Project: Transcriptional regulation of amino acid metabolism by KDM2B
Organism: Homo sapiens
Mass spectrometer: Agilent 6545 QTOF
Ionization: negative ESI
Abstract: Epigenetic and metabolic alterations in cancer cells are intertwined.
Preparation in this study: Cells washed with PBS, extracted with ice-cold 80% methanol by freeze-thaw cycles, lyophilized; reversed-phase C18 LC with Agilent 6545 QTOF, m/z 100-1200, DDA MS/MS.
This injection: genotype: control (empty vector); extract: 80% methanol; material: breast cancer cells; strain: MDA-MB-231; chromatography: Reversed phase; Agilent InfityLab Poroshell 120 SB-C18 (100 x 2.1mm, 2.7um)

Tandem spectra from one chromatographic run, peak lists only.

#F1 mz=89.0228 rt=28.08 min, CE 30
54.9449:4 57.9781:4 59.0122:9 60.9917:8 72.9912:5 89.0227:100

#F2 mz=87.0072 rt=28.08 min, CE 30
58.6016:16 63.9874:15 72.8554:16 73.0871:16 78.7126:17 87.0071:100

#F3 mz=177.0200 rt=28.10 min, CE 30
57.9969:2 75.0070:1 78.9575:9 87.0246:1 92.9941:3 100.0070:12 101.0038:100 102.0068:2 113.0011:3 131.0140:7 132.0341:1 133.0296:16 134.0264:3 141.8680:6 146.0261:27 147.0289:2 148.9654:1 158.9232:3 174.0095:2 175.0041:19 177.0196:10

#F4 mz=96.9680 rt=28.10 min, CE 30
57.9647:1 70.9881:1 75.0465:1 78.9576:100 79.9558:11

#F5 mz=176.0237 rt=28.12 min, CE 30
52.9478:1 72.9918:5 73.9952:1 75.0070:5 78.9577:6 80.0672:1 92.9941:1 100.0071:28 101.0039:100 102.9831:2 109.0980:1 113.0011:3 117.0345:2 118.9651:4 122.0975:1 130.0184:1 131.0141:8 132.0341:4 133.0299:12 145.0293:6 146.0262:54 146.9597:33 147.9634:3 150.9141:1 158.9251:3 174.0070:5

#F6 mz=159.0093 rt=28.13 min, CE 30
71.8779:1 100.0071:7 101.0039:15 102.9871:2 114.9877:2 116.0025:1 130.9825:7 147.1118:1 159.0088:100

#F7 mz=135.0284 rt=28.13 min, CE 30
75.0070:47 96.0370:42 99.9862:42 135.0284:100

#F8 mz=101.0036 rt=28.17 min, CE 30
57.0330:6 72.1027:8 97.8853:5 101.0038:100

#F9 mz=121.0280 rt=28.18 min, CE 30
50.1762:1 62.0851:1 71.6065:3 82.2189:1 83.4582:1 94.0457:1 121.0284:100

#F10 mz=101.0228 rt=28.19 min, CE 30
57.0330:100 78.3502:60

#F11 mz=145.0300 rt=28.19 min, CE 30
87.0247:19 101.0039:16 145.0304:100

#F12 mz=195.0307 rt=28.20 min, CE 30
61.0089:3 75.0076:2 89.0034:6 116.9984:3 130.9914:5 158.8454:2 160.8407:100 190.9995:2 193.0158:3 195.0306:2

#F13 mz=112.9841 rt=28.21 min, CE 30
68.9944:100 69.9978:1 112.9841:6

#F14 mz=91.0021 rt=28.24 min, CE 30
71.5932:100 73.2296:58

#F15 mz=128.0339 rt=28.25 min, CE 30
65.1747:17 71.4710:33 75.2677:21 92.4057:17 98.1245:16 111.2077:16 128.0338:100

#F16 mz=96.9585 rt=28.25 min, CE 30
78.9576:41 79.9560:4 96.9586:100

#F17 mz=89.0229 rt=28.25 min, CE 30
59.0126:8 60.9917:10 72.9912:6 89.0228:100

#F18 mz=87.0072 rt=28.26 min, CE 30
62.1966:25 68.2841:23 87.0077:100

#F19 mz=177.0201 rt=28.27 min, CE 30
57.9965:2 78.9577:8 92.9941:2 100.0070:12 101.0039:100 102.0068:2 112.9999:2 116.9996:1 131.0141:6 132.0341:1 133.0298:14 134.0249:3 141.8675:5 146.0246:26 147.0289:2 158.9251:2 174.0073:2 175.0042:21 177.0196:10

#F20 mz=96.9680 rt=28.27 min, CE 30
78.9576:100 79.9559:8

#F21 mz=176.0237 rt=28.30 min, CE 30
72.9919:6 75.0070:5 78.9577:5 100.0071:29 101.0039:100 117.0357:3 118.9651:4 130.0184:3 131.0140:7 132.0341:4 133.0298:13 145.0289:9 145.1797:1 146.0246:56 146.9597:33 147.9634:1 158.9232:3 174.0076:5

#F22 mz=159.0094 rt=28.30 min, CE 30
66.0045:1 67.0597:1 72.9918:1 75.0076:1 97.0638:1 100.0074:6 101.0039:16 102.9871:1 114.9877:2 116.0025:1 130.9830:6 131.9838:1 159.0088:100

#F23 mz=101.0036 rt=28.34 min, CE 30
56.0630:5 72.1033:7 101.0038:100

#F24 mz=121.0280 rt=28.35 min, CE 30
58.9928:2 94.0284:2 108.0209:2 121.0284:100

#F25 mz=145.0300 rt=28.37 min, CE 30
87.0246:17 100.0071:4 101.0039:17 145.0304:100

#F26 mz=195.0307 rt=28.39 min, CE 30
61.0089:3 75.0070:2 89.0035:6 104.9987:1 116.9984:2 118.0303:1 130.9910:5 158.8454:2 160.8408:100 162.8384:1 190.9995:2 193.0158:2 195.0306:2

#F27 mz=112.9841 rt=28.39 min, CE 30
68.9944:100 112.9838:6

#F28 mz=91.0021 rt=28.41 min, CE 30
54.0200:100 62.6946:88 65.5410:81 71.2286:83 76.1191:91

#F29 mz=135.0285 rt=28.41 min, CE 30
75.0070:100 76.0882:31 107.0352:51 135.0284:77

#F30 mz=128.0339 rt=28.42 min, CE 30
50.4792:20 71.5950:51 88.1300:23 94.4484:24 98.6048:23 118.5894:25 128.0348:100

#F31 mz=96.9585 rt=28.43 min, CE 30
73.9017:1 78.9576:41 79.9558:4 96.9586:100

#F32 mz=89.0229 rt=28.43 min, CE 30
51.0778:4 59.0122:8 60.9917:13 68.0008:4 72.9918:7 89.0226:100

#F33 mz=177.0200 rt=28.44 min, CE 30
57.9965:1 75.0076:1 78.9578:8 84.9525:1 92.9941:2 100.0071:11 101.0039:100 102.0078:1 112.9999:2 130.0184:1 131.0141:7 132.0341:2 133.0298:14 134.0249:3 141.8676:5 146.0262:28 147.0289:2 147.9634:1 158.9232:2 159.8777:1 174.0095:2 175.0043:21 177.0196:11

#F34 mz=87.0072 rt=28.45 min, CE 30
50.1122:15 52.3780:12 58.4618:12 68.7678:14 69.6678:100 87.0071:66

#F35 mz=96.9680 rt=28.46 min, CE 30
63.9612:2 78.9576:100 79.9558:11

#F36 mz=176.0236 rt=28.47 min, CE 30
58.9598:1 72.9919:6 75.0070:3 78.9579:5 87.0246:1 92.9941:2 100.0071:26 101.0039:100 112.9999:3 117.0345:2 118.9651:4 130.0184:3 131.0143:7 132.0341:4 133.0298:12 145.0291:6 146.0247:56 146.9598:34 147.9634:2 154.9644:1 158.9232:2 174.0080:6

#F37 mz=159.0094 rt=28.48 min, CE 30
79.0262:1 97.0647:1 100.0071:7 101.0038:17 102.9871:1 114.9877:2 116.0025:1 130.9830:6 159.0088:100

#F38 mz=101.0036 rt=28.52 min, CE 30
57.0330:7 72.1010:7 101.0038:100

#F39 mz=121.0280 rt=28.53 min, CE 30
58.9933:2 65.4480:2 71.6059:2 93.0332:2 101.2083:1 121.0284:100

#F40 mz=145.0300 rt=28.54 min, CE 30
87.0245:21 101.0039:11 145.0305:100

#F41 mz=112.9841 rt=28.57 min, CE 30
68.9944:100 112.9837:5

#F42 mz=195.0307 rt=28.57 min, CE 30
61.0089:2 75.0070:2 89.0035:5 116.9984:3 130.9910:5 158.8454:2 160.8407:100 190.9995:2 193.0158:2 195.0306:2

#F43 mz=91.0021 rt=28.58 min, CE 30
71.5915:100

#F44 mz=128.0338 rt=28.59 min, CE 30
55.7309:22 57.1980:22 68.4004:25 71.4704:48 74.5232:21 114.4691:22 128.0334:100

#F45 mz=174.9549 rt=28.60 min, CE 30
56.9204:1 64.0909:1 72.9914:14 75.0070:7 87.0246:2 100.0072:24 101.0039:33 117.0345:2 118.9649:8 119.1067:1 130.0184:2 131.0141:6 132.0341:2 145.0290:14 146.0246:31 146.9597:100

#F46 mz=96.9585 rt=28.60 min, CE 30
78.9576:41 79.9558:4 87.8701:1 96.9586:100

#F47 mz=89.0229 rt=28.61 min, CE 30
50.9023:5 59.0122:8 60.9917:9 72.9918:8 73.9589:5 79.9281:4 89.0227:100

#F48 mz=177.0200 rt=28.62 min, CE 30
57.9965:2 72.9912:1 75.0070:1 78.9576:6 92.9941:2 100.0072:11 101.0039:100 102.0068:2 102.9822:1 112.9999:2 130.0184:1 131.0143:6 132.0341:2 133.0297:16 134.0249:3 141.8662:6 146.0247:28 147.0289:1 158.9251:3 159.8777:1 174.0095:2 175.0044:18 177.0200:12

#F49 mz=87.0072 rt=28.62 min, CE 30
72.8560:28 76.1329:18 87.0072:100

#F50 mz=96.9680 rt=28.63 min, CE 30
71.5921:3 78.9576:100 79.9560:8

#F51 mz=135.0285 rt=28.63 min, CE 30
75.0070:97 85.9467:41 135.0284:100
